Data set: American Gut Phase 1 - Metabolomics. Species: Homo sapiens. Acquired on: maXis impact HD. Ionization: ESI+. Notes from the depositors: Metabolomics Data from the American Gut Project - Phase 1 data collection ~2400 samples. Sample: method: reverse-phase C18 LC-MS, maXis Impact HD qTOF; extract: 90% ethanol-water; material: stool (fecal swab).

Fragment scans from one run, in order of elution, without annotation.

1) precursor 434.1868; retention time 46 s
434.186=999
416.174=62
394.174=215
387.239=55
386.087=73
379.802=173
319.130=66
274.133=76
239.981=94
229.028=111
201.061=108
197.064=219
169.095=80
166.099=132
166.079=83
140.070=83
120.077=59

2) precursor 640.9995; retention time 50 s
641.003=999
622.031=703
620.035=253
610.422=408
607.744=281
602.001=732
582.014=464
562.080=253
522.560=366
517.989=281
512.488=310
500.926=253
484.006=478
481.998=478
476.977=281
449.364=366
426.962=352
406.825=267
350.942=239
322.009=281
295.294=324
291.880=338
287.950=450
224.064=436
127.037=535

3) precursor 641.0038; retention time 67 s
641.011=999
602.018=291
590.933=345
562.003=363
545.784=400
539.995=363
528.429=436
466.871=818
436.095=563
413.061=309
394.950=436
388.969=745
368.888=418
359.016=563
312.938=327
270.002=418

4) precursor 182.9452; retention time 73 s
178.993=70
177.967=54
164.982=127
161.966=92
159.968=999
141.959=484
140.950=67
131.971=124
115.978=70
113.961=86
97.968=369
95.015=121

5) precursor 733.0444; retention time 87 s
706.921=219
692.950=250
662.838=195
657.947=164
647.854=297
645.023=359
644.015=999
641.520=328
634.794=187
622.022=843
540.009=250
518.064=211
516.606=219
498.005=180
455.979=172
415.975=164
400.992=234
397.057=312
377.026=297
376.773=375
375.015=203
331.946=156
298.989=187
271.038=265
203.073=390
167.020=172
149.013=484
131.001=234

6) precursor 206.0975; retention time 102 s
206.099=42
189.071=72
188.070=999
178.998=51
168.912=31
163.148=28
159.090=102
146.059=372
144.083=138
143.068=22
133.087=33
132.082=34
130.062=27
117.056=54
115.051=26
114.974=26

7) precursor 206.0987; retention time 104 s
195.025=26
189.076=77
188.071=999
187.984=21
181.953=36
176.928=33
170.069=29
163.939=26
159.092=107
148.831=24
147.061=74
146.058=602
145.087=40
144.079=215
143.073=21
132.081=121
131.073=22
130.068=32
119.066=107
118.063=201
115.053=44
88.955=51

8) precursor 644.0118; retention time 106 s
644.013=999
641.000=107
636.129=35
622.025=39
604.008=32
603.029=42
582.019=23
578.923=43
569.900=25
545.964=23
530.260=21
522.020=48
521.041=42
517.099=31
510.146=44
496.469=32
482.470=46
458.016=21
392.043=44
354.939=32
330.882=28
290.923=23
286.923=24
220.966=42
186.965=27

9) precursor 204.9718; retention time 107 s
197.903=40
189.070=69
188.071=999
170.062=126
167.938=50
160.959=30
159.093=89
155.057=40
146.060=345
144.082=92
143.067=34
132.081=89
130.063=25
124.120=39
118.065=42
115.050=32
90.946=51

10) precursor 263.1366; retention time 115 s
263.138=515
261.128=999
245.122=143
206.991=92
204.077=115
198.113=152
170.121=129
149.015=87
134.105=97
132.100=83
131.056=143
86.096=331

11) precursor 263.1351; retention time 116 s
263.134=193
261.133=999
261.071=35
224.052=44
201.960=40
199.112=50
196.038=92
164.986=39
133.102=37
119.047=54
84.043=79
77.038=47

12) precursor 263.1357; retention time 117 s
263.136=441
261.131=999
261.089=41
259.940=27
246.046=51
240.945=36
230.120=37
221.066=35
148.057=44
116.984=35
